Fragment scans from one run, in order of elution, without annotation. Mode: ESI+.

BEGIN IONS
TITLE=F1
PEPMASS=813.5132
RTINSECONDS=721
109.105 1
129.057 1
134.098 2
135.118 2
184.072 17
185.078 1
188.069 1
250.176 1
267.117 1
306.952 1
317.209 1
335.261 2
351.255 1
352.190 1
378.205 1
425.213 1
433.247 1
469.326 1
485.361 4
486.358 1
497.313 1
514.371 1
519.289 20
520.296 5
521.288 2
535.288 7
536.292 5
591.326 1
810.569 1
811.452 1
811.521 2
813.513 100
END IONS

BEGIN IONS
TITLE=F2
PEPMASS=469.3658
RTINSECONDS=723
99.111 4
105.068 4
123.041 4
177.128 4
187.035 13
235.073 5
263.092 5
281.139 8
321.272 5
469.366 100
END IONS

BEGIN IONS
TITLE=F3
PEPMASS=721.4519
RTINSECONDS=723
107.085 4
109.104 3
121.103 5
127.038 4
149.000 6
174.004 4
177.095 5
183.042 6
187.017 3
190.999 4
239.232 4
281.180 3
313.270 4
316.211 3
339.201 4
429.331 3
439.320 8
465.210 14
466.214 5
497.315 15
498.306 9
551.306 4
552.533 9
597.486 19
598.474 9
719.413 5
719.474 6
721.450 100
END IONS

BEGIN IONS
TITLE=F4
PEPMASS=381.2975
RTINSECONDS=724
116.985 18
118.980 12
131.001 28
134.995 11
143.003 19
152.994 11
153.020 28
155.012 15
157.017 28
161.010 12
167.038 17
169.014 19
170.994 42
171.033 26
172.990 22
174.991 81
176.989 23
181.032 12
181.051 19
183.045 14
185.010 53
186.989 13
187.006 18
189.008 100
191.002 44
193.052 12
195.069 18
197.060 12
199.004 27
199.027 31
200.995 15
201.024 18
203.019 41
205.020 22
213.020 15
213.044 19
END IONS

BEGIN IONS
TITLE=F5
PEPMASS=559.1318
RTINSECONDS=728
147.122 6
171.120 3
177.168 4
225.043 5
227.044 5
268.968 4
289.210 4
301.058 5
302.063 3
318.180 4
319.255 3
334.203 4
355.069 5
359.078 3
557.310 3
557.388 7
559.133 100
END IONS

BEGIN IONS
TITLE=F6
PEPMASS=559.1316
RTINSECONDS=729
136.123 1
150.044 2
163.157 1
167.055 1
175.146 1
223.067 4
224.061 3
225.049 4
226.056 2
227.042 4
229.037 2
269.003 1
281.180 1
282.055 1
283.051 1
285.012 2
286.008 2
287.009 4
288.008 1
299.054 3
300.061 3
301.062 3
302.065 2
303.057 1
304.021 1
332.982 1
337.229 1
355.068 3
356.067 4
357.067 8
358.068 2
359.068 1
513.237 1
557.248 1
557.446 1
559.131 100
END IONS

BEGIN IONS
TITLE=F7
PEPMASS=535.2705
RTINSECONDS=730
167.050 1
207.034 2
223.063 6
224.062 1
225.043 9
256.258 1
267.000 3
267.993 1
268.990 1
281.052 2
283.025 1
285.009 10
286.010 1
299.061 7
300.062 1
355.068 11
356.073 2
359.027 1
371.099 1
447.250 1
448.265 1
462.236 1
463.285 3
464.290 1
476.257 4
477.262 2
492.256 1
506.236 1
507.275 4
508.271 1
520.246 1
535.270 100
END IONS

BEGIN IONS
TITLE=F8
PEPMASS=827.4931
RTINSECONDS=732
123.102 4
185.050 4
204.091 6
243.085 6
277.213 4
305.982 8
331.185 18
369.283 5
371.169 4
411.196 4
469.328 9
519.206 4
519.293 26
520.292 7
729.424 7
730.426 4
809.474 6
810.487 6
827.491 100
END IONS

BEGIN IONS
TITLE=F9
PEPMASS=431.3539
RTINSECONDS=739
83.087 3
91.055 3
95.088 7
105.071 7
109.102 7
123.079 5
123.116 4
135.082 5
138.068 3
149.098 48
149.134 3
150.097 9
151.048 7
151.075 100
151.149 4
152.079 6
153.077 4
165.090 5
166.098 4
175.103 4
189.091 15
189.127 4
203.114 5
205.118 4
209.084 3
221.113 10
END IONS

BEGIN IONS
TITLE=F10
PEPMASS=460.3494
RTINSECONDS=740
93.071 6
107.090 6
109.099 5
119.083 4
121.100 11
123.120 4
133.099 7
135.117 5
137.098 5
139.078 3
147.115 5
149.133 4
151.076 3
159.118 8
161.098 3
161.134 4
164.083 9
165.091 100
166.098 12
167.104 3
175.150 7
177.092 6
177.164 4
187.153 4
189.162 5
191.109 4
203.178 5
205.121 9
217.124 5
257.222 3
413.343 4
414.374 4
415.347 4
442.331 4
443.348 3
460.352 4
END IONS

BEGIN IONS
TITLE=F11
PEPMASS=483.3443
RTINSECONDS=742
111.081 3
159.083 7
161.131 5
185.011 4
186.061 4
198.229 4
203.063 6
228.226 9
251.155 4
318.250 4
319.261 17
349.276 4
423.205 4
481.366 30
483.347 100
END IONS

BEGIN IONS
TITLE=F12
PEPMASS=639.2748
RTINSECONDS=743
109.100 12
111.048 6
163.072 6
349.327 6
465.206 6
479.250 9
480.250 9
481.245 11
503.248 8
550.268 7
565.242 100
566.248 32
567.243 7
580.274 20
581.274 15
591.235 7
607.251 10
636.503 7
637.396 16
637.505 8
END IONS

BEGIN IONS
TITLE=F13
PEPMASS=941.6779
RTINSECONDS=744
319.260 6
481.371 3
482.340 100
483.343 36
484.350 11
END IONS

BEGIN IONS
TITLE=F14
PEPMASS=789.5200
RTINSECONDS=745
184.072 100
185.076 13
193.127 3
219.173 9
220.177 4
247.206 3
275.201 24
276.207 4
335.259 22
336.263 8
349.237 5
609.449 11
610.467 3
786.603 3
END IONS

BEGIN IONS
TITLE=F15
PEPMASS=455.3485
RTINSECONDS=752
97.103 16
101.935 14
119.090 16
145.100 13
147.118 13
172.049 71
193.086 21
195.056 19
195.088 13
213.090 16
237.108 17
275.169 14
305.280 47
306.277 17
455.352 100
END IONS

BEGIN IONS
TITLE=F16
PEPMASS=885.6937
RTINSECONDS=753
454.341 100
455.345 38
456.350 7
885.688 11
END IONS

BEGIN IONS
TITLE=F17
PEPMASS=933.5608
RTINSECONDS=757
179.141 6
259.213 5
277.214 8
313.262 5
314.264 4
333.927 4
589.471 7
655.341 6
656.344 6
681.354 7
771.501 6
933.555 100
END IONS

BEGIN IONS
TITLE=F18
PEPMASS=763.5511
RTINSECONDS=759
133.096 7
149.130 6
161.132 4
184.073 67
185.073 6
195.005 6
205.121 7
215.178 8
216.177 4
219.169 6
221.163 4
227.036 4
231.067 4
245.157 8
255.215 5
262.115 4
309.224 6
309.258 58
310.259 13
321.253 5
333.246 4
335.209 5
337.254 26
339.270 4
355.262 100
356.266 22
357.275 27
373.272 53
374.281 14
391.283 14
392.298 4
466.296 4
485.355 5
721.893 5
761.509 9
END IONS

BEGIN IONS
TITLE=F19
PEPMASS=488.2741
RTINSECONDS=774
110.975 5
133.032 5
159.117 6
171.109 6
177.009 7
186.103 5
189.008 6
191.026 8
201.006 8
223.099 6
275.046 5
317.180 100
317.282 5
318.182 24
335.190 47
335.262 7
336.188 6
373.342 5
485.345 6
END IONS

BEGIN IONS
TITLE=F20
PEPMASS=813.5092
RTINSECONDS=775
184.073 74
185.080 4
253.113 3
507.291 3
519.296 14
520.296 4
535.284 9
810.539 3
813.514 100
END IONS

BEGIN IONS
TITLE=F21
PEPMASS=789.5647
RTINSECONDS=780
181.076 1
184.073 44
185.076 6
186.079 2
335.257 2
351.253 2
397.271 6
398.286 2
415.300 2
434.311 1
771.564 3
772.544 1
786.605 3
787.503 3
787.565 4
789.563 100
END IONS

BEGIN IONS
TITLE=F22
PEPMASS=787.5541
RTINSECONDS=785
184.073 100
185.078 7
787.548 38
END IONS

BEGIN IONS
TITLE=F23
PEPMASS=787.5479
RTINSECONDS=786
184.073 84
185.073 4
395.258 13
396.254 3
787.549 100
END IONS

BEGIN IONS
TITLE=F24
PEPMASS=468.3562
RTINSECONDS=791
99.071 3
160.076 18
175.104 3
186.064 27
187.067 6
199.029 2
205.086 3
209.081 4
305.283 14
468.359 100
END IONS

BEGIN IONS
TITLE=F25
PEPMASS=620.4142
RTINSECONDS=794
125.992 3
248.981 3
269.936 5
287.948 5
289.944 7
290.928 4
291.941 4
309.955 4
311.949 4
329.958 3
331.953 9
333.951 4
351.959 8
352.948 3
353.956 5
373.965 4
391.980 3
393.970 19
413.978 11
415.975 15
455.988 18
457.984 7
475.996 20
477.990 34
478.992 4
540.008 100
541.009 9
558.018 35
559.023 4
620.412 5
END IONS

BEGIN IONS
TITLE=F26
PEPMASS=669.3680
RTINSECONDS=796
286.026 20
288.023 7
306.280 100
307.282 18
314.058 3
318.054 20
319.060 8
320.055 5
335.189 3
336.325 7
346.092 4
364.093 11
496.475 7
551.259 5
627.313 4
639.281 6
667.457 4
669.370 4
END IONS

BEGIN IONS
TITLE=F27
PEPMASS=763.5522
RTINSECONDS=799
109.099 9
131.088 5
134.981 5
145.098 5
184.075 76
185.078 19
213.167 5
215.181 8
245.153 7
309.256 30
310.264 13
311.274 6
319.242 5
337.257 35
338.253 6
355.263 100
356.270 24
357.276 19
358.280 5
373.275 15
374.275 8
452.383 5
462.275 7
480.280 9
613.444 5
649.462 5
653.449 17
727.535 15
END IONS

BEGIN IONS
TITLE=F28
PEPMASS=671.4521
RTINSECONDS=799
93.073 6
109.098 6
163.077 7
165.062 6
165.092 6
166.119 7
173.132 6
181.080 9
227.124 6
277.180 8
279.245 6
286.021 11
287.025 7
288.024 7
306.281 57
307.285 26
308.283 6
313.209 5
318.054 12
335.184 30
336.189 14
337.271 8
346.095 9
391.213 29
392.212 8
494.493 6
496.486 9
497.473 9
498.464 6
505.225 6
627.320 6
639.298 6
669.473 6
671.461 100
END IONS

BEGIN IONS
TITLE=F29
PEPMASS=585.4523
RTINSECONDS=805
95.086 11
107.087 13
109.103 19
119.087 11
121.101 16
123.117 10
131.086 11
133.102 22
135.118 20
145.102 16
147.118 25
149.133 16
159.117 24
161.133 18
163.150 10
171.119 12
173.134 19
175.150 10
185.132 14
187.150 15
199.151 9
201.166 9
203.180 9
213.164 11
215.181 20
231.177 10
233.191 12
259.207 13
261.222 21
299.139 18
307.228 22
335.259 21
493.408 14
511.417 12
567.446 17
585.454 100
END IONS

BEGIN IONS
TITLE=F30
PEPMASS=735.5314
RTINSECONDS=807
151.077 7
165.094 4
184.075 7
191.106 5
316.155 4
328.149 5
413.342 3
591.428 3
592.438 100
593.441 46
594.441 11
609.444 8
610.448 77
611.450 26
612.446 3
717.457 5
717.524 59
718.523 30
719.528 9
735.531 44
END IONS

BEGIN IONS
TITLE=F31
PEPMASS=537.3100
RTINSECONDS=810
88.078 2
147.117 2
195.138 2
256.263 72
262.256 4
263.252 3
274.276 6
282.238 3
282.279 5
283.263 45
284.261 5
284.295 54
285.295 2
302.311 3
311.295 58
535.261 8
537.310 100
END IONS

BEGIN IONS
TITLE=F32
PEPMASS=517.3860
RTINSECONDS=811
147.119 4
166.066 4
291.073 5
347.140 13
349.142 4
403.200 11
427.133 4
459.258 4
517.384 100
END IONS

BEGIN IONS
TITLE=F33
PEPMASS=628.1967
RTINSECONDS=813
147.065 5
149.044 7
167.054 5
207.030 7
223.064 61
224.067 15
225.043 29
226.041 9
227.042 4
266.997 10
267.996 3
281.051 13
282.048 3
285.010 55
286.010 8
297.081 4
299.062 69
300.061 27
301.056 13
341.020 11
342.020 4
355.070 100
356.071 39
357.064 21
358.059 5
359.026 49
360.029 7
371.097 18
372.103 7
373.084 8
374.078 3
429.087 9
430.089 3
523.282 3
625.037 4
END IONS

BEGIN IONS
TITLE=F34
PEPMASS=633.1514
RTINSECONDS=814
148.066 1
164.919 1
167.052 2
207.035 1
223.064 5
224.064 2
225.043 7
226.034 2
226.059 2
227.039 3
267.001 2
268.998 2
283.049 2
285.010 5
286.012 3
287.009 7
288.005 2
299.060 6
300.064 5
301.059 8
302.056 3
343.019 1
355.067 5
356.070 6
357.065 10
358.069 6
359.034 2
359.063 1
360.033 1
361.028 4
362.029 1
372.103 2
373.097 4
431.090 2
630.480 1
633.149 100
END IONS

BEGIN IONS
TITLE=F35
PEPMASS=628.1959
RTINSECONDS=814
149.045 6
167.056 5
207.031 3
223.063 60
224.064 9
225.042 36
226.044 8
227.037 4
266.998 14
281.050 12
283.036 4
285.009 45
286.009 15
287.011 8
297.083 7
299.061 58
300.065 16
301.057 11
341.018 8
342.017 3
355.026 4
355.069 100
356.070 36
357.066 16
359.028 28
360.032 8
361.027 7
371.104 12
372.099 7
373.087 5
429.091 8
430.089 3
431.085 3
END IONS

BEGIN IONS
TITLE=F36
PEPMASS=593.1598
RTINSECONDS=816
120.083 7
142.938 94
147.063 7
149.044 16
150.042 9
165.093 7
167.057 23
168.059 9
195.136 8
221.084 12
225.042 10
239.098 25
240.096 9
243.208 8
267.000 16
268.979 11
281.055 19
285.010 100
286.009 20
287.002 12
299.062 59
300.063 28
301.061 14
303.018 9
325.284 8
344.976 13
345.983 15
355.067 62
356.071 27
357.058 12
362.308 7
400.980 9
415.031 9
418.993 14
419.989 8
591.466 15
END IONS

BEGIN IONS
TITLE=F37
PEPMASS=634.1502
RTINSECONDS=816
144.093 4
147.115 3
169.053 3
216.085 3
223.065 5
225.055 3
226.063 5
266.296 3
268.266 7
286.012 3
287.015 8
289.003 3
299.064 4
300.063 4
301.061 13
302.057 6
357.063 7
358.076 6
359.067 4
469.423 3
519.398 3
631.279 4
631.498 3
634.150 100
END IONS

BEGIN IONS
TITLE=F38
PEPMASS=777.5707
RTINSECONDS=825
81.069 8
93.068 5
164.919 6
177.092 7
184.074 41
197.081 6
269.229 7
355.070 6
369.351 5
428.367 6
774.542 7
777.564 100
END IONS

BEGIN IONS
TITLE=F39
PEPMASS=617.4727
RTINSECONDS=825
123.041 15
215.179 10
249.158 9
269.937 17
270.978 11
288.933 16
289.963 10
290.935 11
331.948 15
334.176 11
335.219 41
337.232 12
339.250 33
351.943 12
391.919 13
393.968 25
413.971 20
414.294 12
415.975 21
455.991 21
475.994 23
477.983 38
494.017 10
540.009 100
558.020 15
615.464 18
617.471 86
END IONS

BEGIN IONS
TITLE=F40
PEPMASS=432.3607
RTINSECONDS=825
109.102 4
135.080 5
151.076 32
152.082 8
164.082 23
165.091 4
173.095 3
176.083 4
177.090 6
189.090 14
191.106 100
192.110 11
203.106 4
205.121 7
END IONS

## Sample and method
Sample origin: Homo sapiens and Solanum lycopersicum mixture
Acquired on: maXis
Extract: 70/30 methanol/water, SPE Oasis HLB
Material: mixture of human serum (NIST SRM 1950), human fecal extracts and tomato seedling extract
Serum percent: 0
Study: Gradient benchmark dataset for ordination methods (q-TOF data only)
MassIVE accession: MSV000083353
